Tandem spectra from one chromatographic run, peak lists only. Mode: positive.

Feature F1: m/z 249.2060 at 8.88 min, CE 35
101.0444 6
115.0108 36
117.0449 11
173.0145 100
174.2132 5
175.0580 4
230.9661 6

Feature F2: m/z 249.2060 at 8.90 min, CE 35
101.0435 7
115.0208 31
117.1026 12
172.9868 100
174.0237 4
174.9147 8
231.1320 5

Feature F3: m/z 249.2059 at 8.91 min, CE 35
101.1101 6
114.9334 33
117.1258 11
132.9342 2
173.0304 100
174.1003 6
175.1364 7
231.1126 4

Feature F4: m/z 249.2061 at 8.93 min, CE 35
100.9958 5
114.9436 36
115.9158 2
117.0692 13
173.0441 100
174.1729 6
175.0950 5
191.0217 2
230.9897 6

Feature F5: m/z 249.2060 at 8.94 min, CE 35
101.0053 5
114.9014 32
117.0204 9
172.9707 100
174.0968 5
175.0378 7
231.1198 5

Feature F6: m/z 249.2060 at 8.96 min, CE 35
101.0609 5
114.9262 31
117.0386 13
133.0912 2
173.0285 100
174.1411 5
175.0622 4
230.8962 6

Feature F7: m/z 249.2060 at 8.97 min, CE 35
101.0760 6
114.9873 31
116.9878 11
173.0548 100
174.1563 5
175.0358 4
230.9698 6

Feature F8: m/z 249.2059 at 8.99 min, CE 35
101.0919 6
115.0058 35
117.0235 13
173.0760 100
174.1600 6
175.0745 5
191.0996 2
231.1880 4

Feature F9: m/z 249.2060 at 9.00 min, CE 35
101.0818 6
115.0137 30
117.0926 12
173.0263 100
174.1021 5
175.0767 7
231.0670 5

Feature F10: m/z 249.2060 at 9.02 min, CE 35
115.0388 27
117.0232 11
132.8834 2
172.9935 100
174.1631 6
175.0443 4
231.0809 5

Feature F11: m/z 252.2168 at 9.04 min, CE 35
156.1074 4
207.0888 100
208.1720 10
215.9927 6
220.0657 7
233.0622 3
234.0637 4
235.1838 3

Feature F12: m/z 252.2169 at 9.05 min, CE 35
155.9603 2
175.0877 2
207.0837 100
208.1770 8
216.0487 4
220.0331 7
233.9982 4

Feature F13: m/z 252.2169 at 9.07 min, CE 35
156.0705 3
207.0337 100
208.1335 10
216.1099 3
220.1586 8
233.1398 3
234.0334 3
235.0994 2

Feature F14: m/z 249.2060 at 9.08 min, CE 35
101.0925 5
115.0626 32
117.1288 9
173.0697 100
174.1229 6
175.0900 7
231.0689 5

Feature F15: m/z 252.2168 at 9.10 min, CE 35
175.1268 3
207.0317 100
208.0831 7
215.9362 3
220.1036 6
233.0743 2
234.0021 4
235.1353 2

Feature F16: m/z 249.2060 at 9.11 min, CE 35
101.0383 5
114.9759 33
117.1465 11
173.0367 100
174.0700 5
175.1437 7
230.9874 7

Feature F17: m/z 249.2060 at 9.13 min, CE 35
100.9209 7
114.9557 31
117.0912 13
172.9947 100
174.0541 5
175.1105 7
231.0520 6

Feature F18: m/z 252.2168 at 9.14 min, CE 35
156.0617 2
207.1142 100
208.1028 9
216.2025 3
220.1369 6
233.2019 3
233.9739 3
235.1559 2

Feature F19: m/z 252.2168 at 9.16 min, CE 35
156.1504 2
174.9516 2
207.1285 100
208.1738 9
216.0477 3
220.0911 9
233.0494 3
234.0739 4

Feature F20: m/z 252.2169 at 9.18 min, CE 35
156.1379 2
207.0447 100
208.1717 8
215.9395 3
220.0010 6
233.0991 3
234.0200 4
235.1526 2

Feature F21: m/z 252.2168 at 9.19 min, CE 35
156.0406 3
175.0832 3
207.0906 100
208.1070 10
215.9629 3
220.0995 7
233.9982 5
235.1637 3

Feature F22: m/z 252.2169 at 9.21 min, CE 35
156.1271 2
207.0654 100
208.0629 8
216.1869 3
220.1033 7
234.0486 5

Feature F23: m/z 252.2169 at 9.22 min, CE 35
156.1293 2
175.1573 2
207.0572 100
208.2012 9
216.0241 2
220.1733 7
233.2402 4
234.0801 3
234.9934 2

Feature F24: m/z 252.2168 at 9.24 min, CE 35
156.1589 2
207.1113 100
208.2105 9
216.2297 3
220.1025 7
234.0295 3
235.1156 2

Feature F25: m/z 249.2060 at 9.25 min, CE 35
101.0573 5
115.0965 30
117.0804 12
172.9981 100
174.0185 4
175.0830 8
230.9667 6

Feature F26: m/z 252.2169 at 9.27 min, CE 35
156.1254 2
207.0532 100
208.1301 11
215.9685 3
220.0595 4
233.1269 2
234.0744 5

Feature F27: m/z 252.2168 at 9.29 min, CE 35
175.1170 3
207.0797 100
208.1643 8
216.2192 2
220.0019 6
234.0270 3

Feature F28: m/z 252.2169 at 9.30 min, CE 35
156.0732 2
207.0323 100
208.1938 10
216.0305 2
220.1292 4
234.0463 2

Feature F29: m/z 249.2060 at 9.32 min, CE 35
100.9819 6
115.0059 34
117.0779 11
172.9714 100
174.2030 6
175.0447 5
231.0443 7

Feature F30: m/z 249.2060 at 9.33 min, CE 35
101.0014 6
114.9838 32
117.0118 12
173.0557 100
174.0993 4
175.0283 6
231.1361 4

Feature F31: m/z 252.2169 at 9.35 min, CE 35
207.0844 100
208.2127 10
216.1056 2
220.1715 4
235.0433 2

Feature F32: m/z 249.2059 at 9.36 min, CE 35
100.9607 5
115.0187 29
117.0461 12
172.9982 100
174.0893 6
175.1187 7
230.9629 6

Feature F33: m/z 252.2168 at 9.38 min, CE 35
175.0499 2
207.1281 100
208.1546 12
220.0863 3
233.9984 3
235.1013 3

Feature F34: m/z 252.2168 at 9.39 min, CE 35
175.0890 2
207.1209 100
208.1134 9
234.0219 3

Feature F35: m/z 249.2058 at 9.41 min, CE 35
101.0361 5
114.9600 30
117.0450 11
173.0073 100
173.9985 4
175.0446 6
231.0066 6

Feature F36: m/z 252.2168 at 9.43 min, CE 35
175.1149 2
207.0764 100
208.1890 10
216.1027 2
220.1915 3
234.0232 2
235.1404 3

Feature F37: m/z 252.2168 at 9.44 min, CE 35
175.1958 2
207.0668 100
208.1692 7
220.1830 3

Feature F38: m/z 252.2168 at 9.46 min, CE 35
207.0879 100
208.1866 8
220.1420 2
234.1092 2

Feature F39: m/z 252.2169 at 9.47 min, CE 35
207.1294 100
208.2032 12
220.1559 4
234.0316 2

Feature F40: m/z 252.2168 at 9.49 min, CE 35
175.1248 2
207.1144 100
208.1928 10
220.0915 2
234.0226 2

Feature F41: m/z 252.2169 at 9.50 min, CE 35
207.0904 100
208.2028 9
233.0908 2

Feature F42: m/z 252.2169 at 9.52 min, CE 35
175.0175 2
207.0430 100
208.1759 9

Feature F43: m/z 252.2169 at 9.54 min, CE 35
175.0958 2
207.0573 100
208.1753 9
235.1910 2

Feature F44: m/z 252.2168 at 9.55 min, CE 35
207.0449 100
208.1099 10
235.0868 2

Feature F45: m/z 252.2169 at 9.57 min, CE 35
207.0815 100
208.1855 8

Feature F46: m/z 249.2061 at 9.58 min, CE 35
100.9849 6
115.0081 33
117.0675 10
172.9689 100
174.0627 5
174.9905 5
231.1166 3

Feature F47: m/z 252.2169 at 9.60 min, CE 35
207.1684 100
208.1969 9
235.2016 2

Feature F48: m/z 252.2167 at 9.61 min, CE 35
207.1027 100
208.1799 8
233.2263 2

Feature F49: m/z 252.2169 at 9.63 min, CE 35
175.1133 3
207.1251 100
208.1171 12
220.1641 3
234.9296 2

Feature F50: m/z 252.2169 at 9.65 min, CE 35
207.0528 100
208.1983 10
235.0897 3

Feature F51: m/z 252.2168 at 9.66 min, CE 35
207.1335 100
208.2358 8
235.1662 2

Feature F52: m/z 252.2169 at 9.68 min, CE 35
207.0838 100
208.1356 10

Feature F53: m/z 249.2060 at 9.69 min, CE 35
100.9389 4
114.9426 29
117.0432 11
173.0498 100
174.1441 5
174.9771 6
231.1547 4

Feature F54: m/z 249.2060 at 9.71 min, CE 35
114.9351 29
117.0964 11
172.9759 100
174.0132 6
175.0047 6
230.9579 4

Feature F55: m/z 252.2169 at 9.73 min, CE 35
207.0829 100
208.1122 10

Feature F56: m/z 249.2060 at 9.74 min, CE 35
114.9128 36
117.0696 14
173.0001 100
174.1075 7
175.0911 6
231.0093 6

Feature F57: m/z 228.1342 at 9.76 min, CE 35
169.1136 100
170.0841 10

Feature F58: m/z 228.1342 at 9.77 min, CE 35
169.0294 100
170.1037 9

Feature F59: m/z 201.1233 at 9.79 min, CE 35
116.0552 6
157.0794 100
158.1832 7

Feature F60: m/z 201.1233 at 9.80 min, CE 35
116.0361 5
157.0819 100
158.1289 8
183.2160 3

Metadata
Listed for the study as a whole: Lotus japonicus, blank sample
MS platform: LTQ-FT (Thermo Fisher Scientific)
Sample: organism: Lotus japonicus; tissue: flower; ecotype: MG-20
Study: Lotus japonicus flower metabolite analysis
Accession: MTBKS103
